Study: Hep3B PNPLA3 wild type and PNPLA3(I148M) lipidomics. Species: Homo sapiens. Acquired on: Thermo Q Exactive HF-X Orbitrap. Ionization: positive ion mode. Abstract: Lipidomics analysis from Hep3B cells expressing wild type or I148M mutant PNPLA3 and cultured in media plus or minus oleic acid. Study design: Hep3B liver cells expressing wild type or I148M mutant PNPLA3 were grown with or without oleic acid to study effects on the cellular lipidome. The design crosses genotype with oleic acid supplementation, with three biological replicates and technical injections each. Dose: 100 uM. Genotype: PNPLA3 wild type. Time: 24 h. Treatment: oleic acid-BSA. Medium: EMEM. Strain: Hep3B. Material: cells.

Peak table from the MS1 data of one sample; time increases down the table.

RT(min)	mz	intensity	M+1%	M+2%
23.42	778.745	5.8e5	-	-
23.49	383.367	6.4e5	33	-
23.54	992.958	5.3e6	76	25
23.62	1099.037	7.8e5	71	30
23.63	369.352	3.0e6	31	-
23.72	1399.313	1.7e6	110	64
23.80	986.884	5.9e5	-	-
23.82	1073.021	9.6e5	85	33
23.90	760.690	9.2e5	-	-
23.92	1047.005	6.6e5	75	36
24.04	1548.436	7.3e5	129	74
24.05	1543.485	5.9e6	115	68
24.05	780.759	3.7e6	62	20
24.11	760.676	6.7e5	-	-
24.39	369.351	5.1e6	31	4
24.39	1491.453	1.9e6	123	64
24.39	754.744	7.0e5	46	-
24.67	1027.912	1.0e6	-	-
24.81	369.352	7.3e5	36	-
24.90	271.152	1.7e6	-	-
24.97	234.097	1.2e6	-	-
24.99	1028.916	7.2e5	-	-
24.99	204.098	6.4e5	-	-
25.00	848.770	7.7e6	57	-
25.00	874.786	5.7e6	80	-
25.00	930.849	4.6e6	-	-
25.00	822.754	3.8e6	-	-
25.00	881.757	2.6e6	-	-
25.00	824.769	2.4e6	-	-
25.00	907.772	2.2e6	68	-
25.00	929.830	2.0e6	-	-
25.00	577.519	1.7e6	-	-
25.02	213.087	1.3e6	-	-
25.02	217.105	1.3e6	12	-
25.02	215.125	6.3e5	-	-
25.03	226.952	5.2e6	-	-
25.03	294.939	1.4e6	-	-
25.03	362.926	1.3e6	-	-
25.03	430.914	1.1e6	-	-
25.03	498.901	5.9e5	-	-
25.05	288.922	1.3e6	-	-
25.05	272.944	8.8e5	-	-
25.05	242.926	8.3e5	-	-
25.05	220.935	7.0e5	-	-
25.06	850.786	8.0e6	54	-
25.06	848.772	6.4e6	60	-
25.06	734.571	5.8e6	-	-
25.06	577.520	2.5e6	40	-
25.06	776.580	2.4e6	-	-
25.06	782.569	2.3e6	-	-
25.06	881.758	2.2e6	-	-
25.06	907.773	1.9e6	-	-
25.06	746.568	1.5e6	-	-
25.06	732.554	1.1e6	-	-
25.06	249.155	8.9e5	17	-
25.06	758.571	7.5e5	-	-
25.08	441.298	3.3e6	32	-
25.08	419.316	2.8e6	25	-
25.08	457.272	1.8e6	33	-
25.08	230.124	1.8e6	13	14
25.08	233.079	1.1e6	-	-
25.09	609.340	9.8e5	33	-
25.11	604.385	8.2e5	37	-
25.14	246.101	3.1e6	10	-
25.14	205.075	6.6e5	7	-
25.16	227.070	4.7e6	9	-
25.16	786.601	4.1e6	53	27
25.16	734.569	1.3e6	45	-
25.16	732.554	9.9e5	44	-
25.16	758.570	9.1e5	48	-
25.16	316.002	7.9e5	9	-
25.16	876.801	7.7e5	60	-
25.16	753.613	7.2e5	51	-
25.16	902.817	6.9e5	65	-
25.16	746.568	6.3e5	44	-
25.16	285.217	5.9e5	15	-
25.28	208.040	1.9e6	8	-
